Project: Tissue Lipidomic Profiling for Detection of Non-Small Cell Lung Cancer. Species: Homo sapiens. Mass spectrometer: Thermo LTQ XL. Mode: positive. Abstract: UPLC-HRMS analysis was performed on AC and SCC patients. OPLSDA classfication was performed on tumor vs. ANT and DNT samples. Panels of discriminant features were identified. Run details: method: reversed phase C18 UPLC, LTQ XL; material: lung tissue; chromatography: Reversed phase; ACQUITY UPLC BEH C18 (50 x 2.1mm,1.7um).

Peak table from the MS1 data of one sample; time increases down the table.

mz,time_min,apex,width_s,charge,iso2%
769.6224,8.83,4.1e4,21,-,-
768.5390,8.83,2.7e4,21,1,-
794.5537,8.83,2.6e4,25,1,-
1409.0218,8.83,1.2e4,14,-,-
743.6064,8.83,1.1e4,14,-,-
632.5257,8.83,8.4e3,21,-,-
880.6296,8.83,8.2e3,16,-,-
794.6589,8.87,3.9e4,18,1,47
197.2281,8.87,2.5e4,16,-,-
198.6548,8.87,2.4e4,18,-,-
794.7013,8.87,2.3e4,9,1,-
794.7285,8.87,2.2e4,14,-,-
192.1509,8.87,2.0e4,18,-,-
794.4605,8.87,1.4e4,16,-,-
827.6653,8.87,1.3e4,16,-,-
794.4470,8.87,1.2e4,14,3,-
800.5586,8.87,1.2e4,18,-,-
198.9054,8.87,1.2e4,18,-,-
618.0291,8.87,1.1e4,39,-,-
1486.1565,8.87,9.7e3,16,1,-
794.8118,8.87,9.5e3,12,-,-
192.4016,8.87,9.3e3,18,-,-
834.5238,8.87,8.7e3,25,-,-
795.7157,8.87,7.9e3,14,-,-
1457.0565,8.91,9.1e4,12,1,43
763.5352,8.91,8.4e4,35,1,-
768.5659,8.91,8.3e4,23,1,12
1431.0403,8.91,7.9e4,12,1,50
197.2257,8.91,4.5e4,32,-,-
768.6421,8.91,3.1e4,12,1,-
273.5056,8.91,2.8e4,21,-,-
768.6532,8.91,2.7e4,23,-,-
603.5358,8.91,2.3e4,32,1,-
768.6608,8.91,2.3e4,18,-,-
522.5256,8.91,2.3e4,18,1,-
768.7064,8.91,1.9e4,14,-,-
702.5907,8.91,1.8e4,16,-,-
429.1888,8.91,1.8e4,14,-,-
823.6318,8.91,1.6e4,25,-,-
863.5648,8.91,1.6e4,23,-,-
965.6703,8.91,1.5e4,14,-,-
790.5741,8.91,1.4e4,14,-,-
768.5049,8.91,1.3e4,16,-,-
804.5910,8.91,1.2e4,37,1,-
1406.0276,8.91,1.0e4,12,-,-
197.3065,8.91,9.9e3,16,-,-
764.5775,8.91,9.7e3,7,-,-
880.5583,8.91,8.9e3,16,-,-
607.3746,8.91,8.4e3,18,-,-
197.1456,8.91,7.8e3,14,-,-
173.6912,8.91,7.5e3,12,-,-
190.7521,8.91,7.4e3,14,-,-
794.5379,8.95,3.3e4,18,1,-
768.5247,8.95,2.7e4,23,1,-
794.4693,8.95,1.4e4,14,-,-
816.5921,8.95,1.2e4,21,-,-
708.5135,8.95,1.1e4,18,1,-
818.5683,8.95,9.0e3,14,-,-
722.5650,8.95,9.0e3,14,-,-
794.5631,8.99,3.1e4,18,1,-
1473.0499,9.02,2.9e4,14,-,-
568.5676,9.02,2.7e4,14,1,-
199.0822,9.02,2.0e4,32,-,-
680.4642,9.02,1.8e4,11,-,-
118.0862,9.02,1.5e4,48,-,-
177.0344,9.02,9.7e3,85,-,-
748.6051,9.02,9.6e3,28,-,-
742.6117,9.02,9.4e3,14,-,-
806.5705,9.02,8.4e3,35,-,-
1447.0369,9.02,7.7e3,18,-,-
104.0705,9.02,7.3e3,46,-,-
810.5778,9.06,7.7e4,23,1,25
860.6171,9.06,5.3e4,21,1,-
772.5666,9.06,2.5e4,16,-,-
1493.1214,9.06,2.4e4,11,-,-
772.6244,9.06,2.3e4,16,-,-
810.6663,9.06,2.3e4,25,-,-
784.5621,9.06,1.1e4,11,-,-
658.5427,9.10,9.0e4,21,1,9
810.5395,9.10,2.6e4,18,1,-
834.5683,9.10,2.3e4,16,1,32
810.5155,9.10,1.7e4,21,1,-
810.4623,9.10,1.0e4,16,-,-
202.6537,9.14,2.0e4,21,-,-
832.5834,9.14,1.6e4,18,1,-
1490.0613,9.14,1.3e4,14,1,-
847.6409,9.14,1.3e4,23,-,-
202.9043,9.14,1.0e4,21,-,-
208.6536,9.14,7.3e3,14,-,-
810.6559,9.18,3.8e4,25,1,31
810.5509,9.18,2.9e4,18,-,-
810.6773,9.18,2.2e4,23,1,-
724.4810,9.18,2.0e4,21,-,-
810.5311,9.18,2.0e4,21,1,-
724.5936,9.18,1.6e4,18,-,-
810.6905,9.18,1.5e4,14,1,-
1496.1078,9.22,7.2e4,14,1,48
724.4994,9.22,4.4e4,23,1,-
724.5668,9.22,3.1e4,25,-,-
1499.0740,9.22,2.8e4,21,-,-
1466.0615,9.22,2.6e4,16,1,-
746.5120,9.22,1.5e4,23,1,-
724.6246,9.22,1.2e4,18,-,-
197.2233,9.26,2.8e4,19,-,-
161.0089,9.26,1.7e4,9,-,-
181.1350,9.26,1.5e4,23,-,-
160.8974,9.26,1.5e4,14,-,-
810.5220,9.26,1.4e4,16,-,-
1486.0524,9.26,1.3e4,21,1,-
836.5771,9.26,1.2e4,18,-,-
1442.0957,9.26,1.1e4,16,1,-
836.5883,9.26,1.0e4,23,-,-
772.5388,9.26,9.7e3,18,-,-
724.5603,9.29,5.1e4,21,1,-
792.5581,9.29,4.7e4,21,1,-
750.5787,9.29,2.6e4,19,-,-
725.4990,9.29,1.9e4,16,-,-
750.5102,9.29,1.8e4,23,-,-
744.5567,9.29,1.7e4,25,-,-
724.6119,9.29,1.1e4,21,-,-
724.4613,9.29,1.0e4,18,1,-
163.8995,9.29,9.8e3,12,-,-
840.4980,9.29,8.0e3,23,-,-
827.5648,9.29,7.8e3,23,-,-
1494.1297,9.33,7.0e4,16,1,-
1468.1138,9.33,6.5e4,14,1,43
1492.0782,9.33,5.4e4,14,1,-
806.6072,9.33,2.9e4,16,1,-
814.5630,9.33,2.7e4,41,1,-
724.5825,9.33,2.6e4,7,1,-
608.5265,9.33,1.5e4,19,-,-
724.6033,9.33,1.3e4,16,-,-
724.4542,9.33,1.2e4,16,-,-
684.5581,9.33,1.1e4,35,-,-
163.7881,9.33,1.1e4,14,-,-
724.4459,9.33,1.1e4,16,-,-
385.3515,9.33,7.7e3,58,-,-
707.5227,9.33,7.7e3,12,-,-
793.5932,9.41,3.9e4,12,-,-
744.6271,9.41,1.6e4,9,-,-
1262.0432,9.45,3.5e4,12,1,-
538.5432,9.45,3.4e4,14,-,-
818.6073,9.45,2.2e4,16,-,-
391.2850,9.45,2.0e4,39,-,-
750.5864,9.45,1.8e4,23,1,-
744.5664,9.45,1.7e4,16,-,-
780.5557,9.45,1.6e4,14,1,-
706.5776,9.45,1.3e4,14,-,-
751.5216,9.45,1.1e4,16,-,-
632.5265,9.45,1.1e4,14,-,-
732.5326,9.45,9.3e3,12,-,-
788.5834,9.45,9.0e3,14,-,-
719.6098,9.49,8.5e4,9,1,-
782.6072,9.49,7.2e4,14,1,-
102.1275,9.49,4.9e4,14,-,-
384.3483,9.49,4.4e4,41,-,-
750.5682,9.49,3.5e4,21,-,-
1288.0583,9.49,3.3e4,12,1,55
237.0923,9.49,3.2e4,21,-,-
1326.0575,9.49,2.8e4,9,1,-
826.5603,9.49,1.8e4,21,-,-
134.6318,9.49,1.4e4,9,-,-
704.5249,9.49,1.3e4,14,-,-
772.5272,9.49,1.3e4,21,-,-
132.1019,9.49,1.0e4,48,-,-
674.5131,9.49,9.9e3,23,-,-
603.5017,9.49,9.7e3,12,-,-
750.5963,9.49,8.8e3,9,-,-
730.5412,9.49,8.3e3,18,-,-
704.5613,9.53,5.0e4,11,1,-
538.5378,9.53,3.8e4,14,-,-
846.6373,9.53,2.6e4,12,-,-
930.6079,9.53,1.3e4,23,1,-
1272.0841,9.56,9.7e4,9,1,37
1458.0934,9.56,7.0e4,11,1,47
756.5525,9.56,5.9e4,23,1,-
796.6244,9.56,4.2e4,11,1,-
1488.1049,9.56,1.3e4,11,1,-
1299.1046,9.56,9.7e3,9,-,-
824.6187,9.56,8.5e3,14,-,-
734.6267,9.60,8.5e4,30,-,-
734.4671,9.60,4.0e4,32,2,-
197.2159,9.60,3.8e4,11,-,-
199.0827,9.60,2.8e4,21,-,-
735.4300,9.60,2.7e4,27,1,-
734.3390,9.60,2.3e4,14,1,-
735.3916,9.60,1.8e4,16,1,-
735.2632,9.60,1.3e4,16,-,-
197.2234,9.64,4.3e4,11,-,-
734.3693,9.64,2.4e4,27,2,-
735.7010,9.64,2.3e4,23,-,-
1491.1173,9.64,2.0e4,11,1,-
734.8953,9.64,2.0e4,7,3,-
745.5615,9.64,1.7e4,16,2,-
735.1856,9.64,1.6e4,9,-,-
735.1732,9.64,1.6e4,18,-,-
734.2558,9.64,1.6e4,23,-,-
634.5412,9.64,1.5e4,11,-,-
735.1224,9.64,1.3e4,18,3,-
735.0143,9.64,1.2e4,21,3,-
735.7515,9.64,1.2e4,23,-,-
734.8637,9.68,2.2e4,16,-,-
736.8894,9.68,1.8e4,25,1,-
734.3112,9.68,1.8e4,11,-,-
734.2286,9.68,1.5e4,23,-,-
734.1806,9.68,1.2e4,14,-,-
850.5391,9.68,1.1e4,18,-,-
1229.7971,9.68,7.6e3,23,-,-
183.6456,9.72,8.4e4,27,2,-
735.6328,9.72,7.7e4,23,-,-
283.7539,9.72,7.1e4,34,-,-
197.2186,9.72,6.0e4,16,-,-
183.8961,9.72,3.5e4,27,-,-
734.8865,9.72,3.3e4,14,2,-
734.8424,9.72,3.3e4,21,-,-
183.7707,9.72,3.1e4,21,-,-
734.3272,9.72,2.9e4,18,2,-
734.3010,9.72,2.8e4,18,2,-
734.9086,9.72,2.7e4,14,1,-
734.2669,9.72,2.3e4,21,-,-
734.9984,9.72,2.3e4,11,2,-
735.1893,9.72,2.1e4,16,-,-
735.0217,9.72,2.1e4,21,3,-
738.5947,9.72,1.9e4,18,-,-
735.0972,9.72,1.8e4,18,3,-
965.6736,9.72,1.7e4,18,-,-
734.2914,9.72,1.7e4,16,-,-
734.9797,9.72,1.7e4,18,3,-
735.2238,9.72,1.7e4,16,2,-
734.9020,9.72,1.6e4,25,3,-
735.1320,9.72,1.5e4,18,3,-
618.0322,9.72,1.4e4,23,-,-
241.4215,9.72,1.3e4,23,-,-
367.0393,9.72,1.3e4,11,-,-
189.3510,9.72,1.2e4,27,-,-
740.3895,9.72,1.2e4,25,-,-
251.9972,9.72,1.1e4,11,-,-
796.3288,9.72,1.1e4,16,-,-
524.5475,9.72,1.1e4,18,-,-
367.2900,9.72,1.1e4,16,-,-
189.3643,9.72,1.1e4,30,-,-
189.3468,9.72,1.0e4,30,-,-
103.1115,9.72,9.7e3,37,-,-
315.3239,9.72,9.7e3,23,-,-
734.6649,9.75,7.4e4,27,1,-
734.4902,9.75,6.0e4,30,1,-
734.7084,9.75,4.3e4,25,-,-
734.4493,9.75,4.1e4,25,3,-
1468.0750,9.75,3.6e4,21,1,45
734.4048,9.75,3.4e4,25,3,-
1468.2234,9.75,3.2e4,16,1,44
734.3521,9.75,3.0e4,9,2,-
752.5598,9.75,2.5e4,18,1,-
734.2788,9.75,1.9e4,18,-,-
735.1652,9.75,1.3e4,18,-,-
189.3351,9.75,8.8e3,27,-,-
189.3897,9.75,8.7e3,30,-,-
197.1395,9.75,7.9e3,21,-,-
189.3724,9.75,7.5e3,32,-,-
734.6461,9.79,9.8e4,21,1,-
734.4421,9.79,5.5e4,25,3,-
734.7129,9.79,5.1e4,11,-,-
734.4210,9.79,4.0e4,25,3,-
199.0860,9.79,3.5e4,30,-,-
734.4272,9.79,3.5e4,21,2,-
197.2201,9.79,2.7e4,14,-,-
734.3821,9.79,2.7e4,16,3,-
1468.2074,9.79,2.3e4,21,1,-
734.9418,9.79,2.3e4,21,2,-
734.9544,9.79,1.9e4,18,3,-
734.2039,9.79,1.8e4,18,-,-
734.2158,9.79,1.6e4,14,-,-
735.0063,9.79,1.4e4,21,3,-
734.1910,9.79,1.4e4,16,-,-
189.3405,9.79,1.1e4,23,-,-
189.3536,9.79,1.0e4,21,-,-
734.6551,9.83,6.7e4,25,1,-
734.4349,9.83,3.3e4,30,3,-
189.3615,9.83,1.3e4,27,-,-
189.3232,9.83,7.4e3,32,-,-
166.2429,9.87,7.2e4,9,-,-
738.5814,9.87,5.7e4,27,-,-
734.3969,9.87,4.4e4,21,3,-
734.3603,9.87,3.9e4,25,3,-
1434.0916,9.87,3.2e4,14,1,-
1465.1714,9.87,3.1e4,14,1,-
760.7460,9.87,3.1e4,17,1,-
735.3639,9.87,3.0e4,21,-,-
734.8128,9.87,2.8e4,23,2,-
760.3966,9.87,2.8e4,12,-,-
186.8550,9.87,2.7e4,18,-,-
734.3459,9.87,2.1e4,27,1,-
171.6881,9.87,2.1e4,13,-,-
735.3742,9.87,1.9e4,21,-,-
735.4676,9.87,1.7e4,23,2,-
734.9268,9.87,1.6e4,23,-,-
736.5315,9.87,1.5e4,23,-,-
189.3588,9.87,1.3e4,16,-,-
189.3481,9.87,1.3e4,9,-,-
189.3780,9.87,1.2e4,23,-,-
186.9770,9.87,1.1e4,18,-,-
189.3691,9.87,1.0e4,9,-,-
189.3430,9.87,1.0e4,25,-,-
189.3749,9.87,9.4e3,27,-,-
189.3869,9.87,9.4e3,16,-,-
189.3277,9.87,8.6e3,18,-,-
189.3810,9.87,8.5e3,30,-,-
189.3845,9.87,8.5e3,30,-,-
760.5428,9.91,7.1e4,19,1,-
700.5299,9.91,6.4e4,15,1,-
760.6893,9.91,5.8e4,17,-,-
811.5831,9.91,5.3e4,12,-,-
764.5975,9.91,5.3e4,21,-,-
168.9104,9.91,4.5e4,7,-,-
761.5257,9.91,4.5e4,20,-,-
735.5150,9.91,4.3e4,16,-,-
273.5056,9.91,3.8e4,21,-,-
1495.2272,9.91,3.4e4,16,-,-
199.0920,9.91,3.1e4,11,-,-
1494.0819,9.91,3.0e4,19,1,-
1461.1118,9.91,2.8e4,24,1,-
190.4000,9.91,2.3e4,20,-,-
810.7151,9.91,1.8e4,20,-,-
171.5767,9.91,1.5e4,12,-,-
189.3170,9.91,8.1e3,25,-,-
760.5349,9.94,7.3e4,15,1,-
760.4973,9.94,4.7e4,14,1,-
760.4450,9.94,3.0e4,18,-,-
197.2229,9.98,6.7e4,23,-,-
810.5433,9.98,3.3e4,18,1,-
760.3837,9.98,2.5e4,15,3,-
760.3595,9.98,2.4e4,14,2,-
760.4215,9.98,2.4e4,22,3,-
760.4342,9.98,2.1e4,14,3,-
190.2748,9.98,9.0e3,12,-,-
769.5578,10.02,6.9e4,13,1,-
190.1494,10.02,5.4e4,23,-,-
786.5597,10.02,4.8e4,12,-,-
761.5178,10.02,3.7e4,22,-,-
199.0887,10.02,3.6e4,15,-,-
202.6534,10.02,2.6e4,20,-,-
174.4676,10.02,2.4e4,15,-,-
760.3443,10.02,2.0e4,12,3,-
760.3323,10.02,1.8e4,13,2,-
760.9614,10.02,1.6e4,7,-,-
169.1328,10.02,1.6e4,11,-,-
199.0937,10.02,1.5e4,22,-,-
760.3125,10.02,1.5e4,14,-,-
760.2851,10.02,1.4e4,9,-,-
197.3042,10.02,1.4e4,19,-,-
202.9041,10.02,1.2e4,15,-,-
169.0222,10.02,9.0e4,11,-,-
1491.1861,10.02,3.1e4,14,1,-
760.8932,10.02,1.5e4,15,-,-
197.1440,10.02,1.1e4,18,-,-
1490.1179,10.02,7.5e3,10,-,-
174.5790,10.04,2.5e4,12,-,-
760.8346,10.04,2.0e4,16,-,-
199.0770,10.04,1.1e4,5,-,-
724.5305,10.04,1.0e4,27,-,-
760.6542,10.05,8.7e4,17,-,-
760.5229,10.05,8.2e4,19,-,-
796.6234,10.05,7.7e4,19,-,-
760.5100,10.05,5.7e4,19,-,-
760.6979,10.05,3.9e4,22,1,-
810.5323,10.05,3.9e4,17,1,-
810.6752,10.05,3.7e4,18,-,-
760.7624,10.05,3.0e4,16,-,-
838.5604,10.05,2.9e4,28,1,-
760.7132,10.05,2.5e4,24,-,-
760.4581,10.05,2.3e4,21,3,-
199.0836,10.05,2.2e4,20,-,-
707.5804,10.05,1.8e4,15,-,-
777.5503,10.05,1.4e4,13,-,-
1472.1047,10.05,8.5e3,8,1,-
810.5810,10.07,7.7e4,10,-,-
811.6329,10.07,5.0e4,22,-,-
760.4859,10.07,4.0e4,24,1,-
814.6113,10.07,3.0e4,15,-,-
810.5516,10.07,2.6e4,6,-,-
760.8186,10.07,2.3e4,16,-,-
1499.1268,10.07,2.1e4,9,-,-
810.4645,10.07,1.5e4,13,-,-
760.8702,10.07,1.2e4,5,-,-
770.6070,10.08,9.5e4,19,1,10
760.6629,10.08,5.1e4,10,-,-
782.5705,10.08,3.9e4,22,-,-
171.8010,10.08,3.4e4,8,-,-
786.4961,10.08,2.3e4,9,-,-
1485.1116,10.08,1.9e4,9,-,-
171.9124,10.08,1.9e4,9,-,-
760.7774,10.08,1.8e4,11,-,-
761.6950,10.08,1.7e4,9,-,-
788.8871,10.08,1.4e4,18,-,-
760.3958,10.08,1.4e4,7,-,-
730.5416,10.08,1.2e4,12,-,-
617.9758,10.08,1.1e4,11,-,-
193.3604,10.08,9.7e3,12,-,-
797.6262,10.10,4.4e4,19,1,-
816.5651,10.10,3.8e4,19,-,-
